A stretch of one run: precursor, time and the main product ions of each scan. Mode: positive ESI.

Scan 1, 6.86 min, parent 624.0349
high (33-100%): 622.029
mid (8-33%): 540.007, 415.975, 477.989, 393.968
low (0-8%): 455.984, 558.013, 475.992, 351.960, 125.993, 245.936, 413.975, 331.954, 541.010, 329.959, 291.938, 622.140

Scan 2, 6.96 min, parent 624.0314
high (33-100%): 622.029
mid (8-33%): 540.007
low (0-8%): 477.992, 413.980, 475.991, 331.955, 393.968, 457.981, 558.018, 455.985, 415.972, 351.955, 290.927, 274.928, 353.957

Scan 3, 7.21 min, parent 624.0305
high (33-100%): 622.030
mid (8-33%): 540.005
low (0-8%): 477.990, 624.029

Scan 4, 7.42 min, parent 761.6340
high (33-100%): 392.314, 393.315
mid (8-33%): 262.179, 221.174, 374.304, 250.177, 394.316
low (0-8%): 150.088, 391.245, 263.179, 192.137, 136.074, 178.122, 220.170, 276.193, 375.301, 759.429, 122.057, 236.164, 341.176, 395.286, 395.118, 194.121

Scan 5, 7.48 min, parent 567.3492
high (33-100%): 567.350
mid (8-33%): 341.178, 296.149
low (0-8%): 495.289, 441.208, 342.182, 254.096

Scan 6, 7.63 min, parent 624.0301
high (33-100%): 622.029
mid (8-33%): 540.002, 477.990, 558.016
low (0-8%): 475.992, 393.970, 455.984, 287.945, 125.993, 351.962

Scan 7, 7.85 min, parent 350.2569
high (33-100%): 313.273, 239.236, 331.284
mid (8-33%): 240.238, 109.100, 332.288, 335.292, 314.275, 257.245, 333.288, 111.119, 249.143

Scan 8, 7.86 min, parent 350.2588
high (33-100%): 313.273, 239.236
mid (8-33%): 314.281, 331.285, 350.257, 327.160, 110.106, 315.280, 240.242, 221.226, 210.179

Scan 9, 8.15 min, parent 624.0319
high (33-100%): 622.029
mid (8-33%): 540.003
low (0-8%): 455.986, 477.991, 558.018, 393.970

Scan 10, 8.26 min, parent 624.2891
high (33-100%): 622.028
mid (8-33%): 624.288, 477.989
low (0-8%): 540.003, 485.235, 558.011, 351.955, 475.992, 393.973, 559.230, 270.920, 331.952, 533.252, 288.992, 457.981, 411.976, 186.968, 413.978, 477.013, 551.260, 287.953, 353.956, 292.923

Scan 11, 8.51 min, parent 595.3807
high (33-100%): 595.381, 593.274
mid (8-33%): 533.251, 461.230
low (0-8%): 505.216, 534.325, 534.257, 477.268, 509.305, 295.104

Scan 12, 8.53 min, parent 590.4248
high (33-100%): 533.254, 215.126, 461.228, 341.272, 460.228, 505.223, 534.257
mid (8-33%): 555.388, 462.238, 506.222, 448.216, 564.229, 565.239, 504.219, 573.388, 447.214, 446.207

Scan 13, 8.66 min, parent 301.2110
high (33-100%): 301.210, 258.252
mid (8-33%): 257.247, 276.262
low (0-8%): 241.244, 240.236, 259.253

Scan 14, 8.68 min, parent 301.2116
high (33-100%): 301.211
mid (8-33%): 258.250, 257.250, 240.244, 276.260, 259.253
low (0-8%): 241.242, 277.266, 173.155

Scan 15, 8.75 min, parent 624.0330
high (33-100%): 622.029
mid (8-33%): 540.008, 477.988
low (0-8%): 558.016, 455.985, 457.981, 351.962, 475.993, 413.974, 309.952, 393.971, 559.006, 349.971, 329.958

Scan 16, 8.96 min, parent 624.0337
high (33-100%): 622.029
mid (8-33%): 540.005
low (0-8%): 475.989, 477.990, 351.959

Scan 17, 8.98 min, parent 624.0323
high (33-100%): 622.029
low (0-8%): 540.001, 477.990, 563.269, 624.034

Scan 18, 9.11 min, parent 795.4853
high (33-100%): 795.485
low (0-8%): 563.352

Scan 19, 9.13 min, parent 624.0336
high (33-100%): 622.028
mid (8-33%): 540.004, 393.968
low (0-8%): 475.995, 558.009, 477.990, 455.991, 541.003, 331.960

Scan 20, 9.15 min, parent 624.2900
high (33-100%): 622.028
mid (8-33%): 624.288, 540.006, 545.251
low (0-8%): 573.250, 475.992, 535.263, 477.985, 605.281, 393.967, 564.274, 413.977, 455.984, 331.955, 563.253, 546.254, 351.962

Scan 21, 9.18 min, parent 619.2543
high (33-100%): 540.003, 619.255, 393.969, 477.988, 413.970, 167.997, 475.997
mid (8-33%): 415.971, 391.974, 151.110, 545.249, 558.019, 186.962, 411.983, 274.935, 394.979, 455.995, 371.966, 269.936, 532.230, 563.262, 577.284, 207.118, 247.929, 373.964, 515.220, 293.209, 227.984, 287.959, 500.236

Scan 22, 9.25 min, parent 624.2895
high (33-100%): 622.028, 545.255, 624.290, 573.250
mid (8-33%): 546.257, 605.275, 564.272, 574.253, 540.005, 606.283, 535.270, 503.244, 422.249, 393.972
low (0-8%): 476.223, 415.973, 486.205, 536.271, 529.258, 351.961, 559.230, 477.227, 547.260, 407.221, 499.209, 459.219, 489.224, 500.217, 548.266, 531.239, 475.995, 477.992, 565.267, 508.285, 475.213, 575.257

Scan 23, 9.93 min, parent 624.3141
high (33-100%): 621.307, 622.310
mid (8-33%): 561.284, 562.289, 622.028
low (0-8%): 461.232, 460.223, 533.253, 462.236, 593.274, 563.291

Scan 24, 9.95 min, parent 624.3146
high (33-100%): 621.308, 622.310
mid (8-33%): 561.286, 562.289
low (0-8%): 461.232, 460.225, 533.253, 622.029, 593.275, 462.237, 563.291, 624.314, 594.277, 505.223

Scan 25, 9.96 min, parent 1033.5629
high (33-100%): 643.285, 644.290
mid (8-33%): 645.298
low (0-8%): 644.388

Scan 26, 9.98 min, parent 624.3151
high (33-100%): 621.307, 622.310
mid (8-33%): 561.288, 622.029, 562.288
low (0-8%): 461.232, 462.234, 533.256, 460.222, 593.278, 624.311, 563.291, 447.215, 534.258

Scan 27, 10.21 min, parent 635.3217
high (33-100%): 635.322, 561.285
mid (8-33%): 562.288, 563.299, 461.232
low (0-8%): 533.249, 460.228, 607.289, 564.302, 462.239, 535.264, 534.262, 459.217, 515.243, 608.298, 561.389, 519.239, 517.259, 434.248, 606.279, 432.184, 473.233, 487.245, 474.239, 431.191, 589.279, 520.242

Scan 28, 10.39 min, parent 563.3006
high (33-100%): 563.302
mid (8-33%): 535.299, 447.220, 435.252, 433.200, 461.226, 434.200, 536.326, 489.260, 536.269, 434.239
low (0-8%): 421.321, 448.215, 517.270, 534.250, 535.283, 537.274

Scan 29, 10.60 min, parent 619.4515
high (33-100%): 165.113, 619.453, 540.003, 413.978, 475.982
mid (8-33%): 167.078, 495.300, 186.963, 617.436, 561.286, 268.983, 455.984, 392.252, 557.395, 477.995, 593.278, 395.968, 336.950, 562.289, 477.347

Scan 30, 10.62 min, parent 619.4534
high (33-100%): 619.450, 540.001, 495.292, 165.113
mid (8-33%): 475.989, 477.989, 267.122, 327.253, 561.282, 562.282, 166.098, 473.309, 371.970, 405.260, 287.946, 211.058, 455.989, 310.992, 617.491, 206.968, 393.971, 558.015, 601.450, 617.921, 164.067, 495.348, 408.297, 333.240, 167.118, 599.441

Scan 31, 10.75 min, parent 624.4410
high (33-100%): 621.434, 622.438
mid (8-33%): 622.028
low (0-8%): 495.292, 624.444, 496.299

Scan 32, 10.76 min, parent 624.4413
high (33-100%): 621.434, 622.437
mid (8-33%): 622.031
low (0-8%): 495.295, 496.298

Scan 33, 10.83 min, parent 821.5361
high (33-100%): 821.537
low (0-8%): 819.516, 421.330

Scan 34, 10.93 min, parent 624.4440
high (33-100%): 621.434, 622.438
mid (8-33%): 622.029

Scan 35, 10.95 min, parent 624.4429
high (33-100%): 621.434, 622.437
mid (8-33%): 622.029
low (0-8%): 495.291, 624.438, 558.006, 540.001

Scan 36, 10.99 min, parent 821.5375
high (33-100%): 821.538
low (0-8%): 495.290, 695.392, 549.336, 496.286, 696.399, 328.260

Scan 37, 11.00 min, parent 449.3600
high (33-100%): 449.361
low (0-8%): 447.347, 216.920

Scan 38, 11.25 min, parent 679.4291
high (33-100%): 663.454, 495.266, 664.456, 439.203
mid (8-33%): 496.268, 551.329, 497.275, 665.459, 607.388, 552.330, 609.412, 621.470, 622.467
low (0-8%): 440.209, 552.378, 520.376, 383.146, 423.247

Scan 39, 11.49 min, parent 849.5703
high (33-100%): 849.569
low (0-8%): 509.315, 723.428, 341.278, 510.336, 577.362, 373.224

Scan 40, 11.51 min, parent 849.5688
high (33-100%): 849.570
low (0-8%): 577.376, 509.307, 847.563, 190.109, 158.963

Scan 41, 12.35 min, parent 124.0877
high (33-100%): 124.088
low (0-8%): 122.096

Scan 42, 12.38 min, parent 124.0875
high (33-100%): 124.086
low (0-8%): 107.061

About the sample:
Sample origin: Cyanobacteria
Mass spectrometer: maXis
Study: Cyanobacteria Plate 32 33 34
MassIVE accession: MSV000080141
